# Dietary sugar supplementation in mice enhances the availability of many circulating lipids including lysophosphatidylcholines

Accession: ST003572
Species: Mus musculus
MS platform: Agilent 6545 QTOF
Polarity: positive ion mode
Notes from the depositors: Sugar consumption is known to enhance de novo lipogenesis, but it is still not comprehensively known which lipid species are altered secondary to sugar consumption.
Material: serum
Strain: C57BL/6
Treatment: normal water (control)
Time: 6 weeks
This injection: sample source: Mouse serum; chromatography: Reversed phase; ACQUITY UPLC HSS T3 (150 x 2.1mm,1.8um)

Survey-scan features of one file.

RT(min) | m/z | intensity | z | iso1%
1.56 | 440.9 | 8.9e2 | - | -
1.56 | 400.3 | 4.4e2 | - | -
1.56 | 273.1 | 3.9e2 | - | -
1.56 | 488.3 | 3.2e2 | - | -
1.56 | 264.2 | 3.1e2 | - | -
1.57 | 215.1 | 1.2e3 | - | -
1.57 | 209.2 | 1.1e3 | - | -
1.57 | 225.2 | 4.5e2 | - | -
1.57 | 151.1 | 4.0e2 | - | -
1.57 | 456.8 | 3.9e2 | - | -
1.57 | 370.3 | 3.7e2 | - | -
1.57 | 257.2 | 1.1e3 | - | -
1.57 | 192.2 | 8.8e2 | - | -
1.57 | 206.2 | 6.8e2 | - | -
1.57 | 576.4 | 5.7e2 | - | -
1.57 | 334.7 | 4.9e2 | - | -
1.58 | 167.1 | 8.0e2 | - | -
1.58 | 320.2 | 5.2e2 | - | -
1.58 | 250.2 | 3.8e2 | - | -
1.58 | 241.1 | 3.5e2 | - | -
1.58 | 205.1 | 3.4e2 | - | -
1.58 | 240.2 | 3.1e2 | - | -
1.59 | 238.1 | 1.3e3 | - | -
1.59 | 287.1 | 1.0e3 | - | -
1.59 | 204.2 | 4.5e2 | - | -
1.59 | 169.1 | 4.4e2 | - | -
1.59 | 216.2 | 3.9e2 | - | -
1.59 | 252.2 | 3.3e2 | - | -
1.59 | 532.4 | 3.2e2 | - | -
1.60 | 166.1 | 1.1e3 | - | -
1.60 | 206.2 | 8.6e2 | - | -
1.60 | 184.2 | 8.5e2 | - | -
1.60 | 197.1 | 7.5e2 | - | -
1.60 | 151.1 | 5.7e2 | - | -
1.60 | 239.2 | 4.6e2 | - | -
1.60 | 400.3 | 4.4e2 | - | -
1.60 | 814.8 | 4.3e2 | - | -
1.60 | 444.3 | 4.2e2 | - | -
1.60 | 264.2 | 3.8e2 | - | -
1.60 | 207.1 | 3.0e2 | - | -
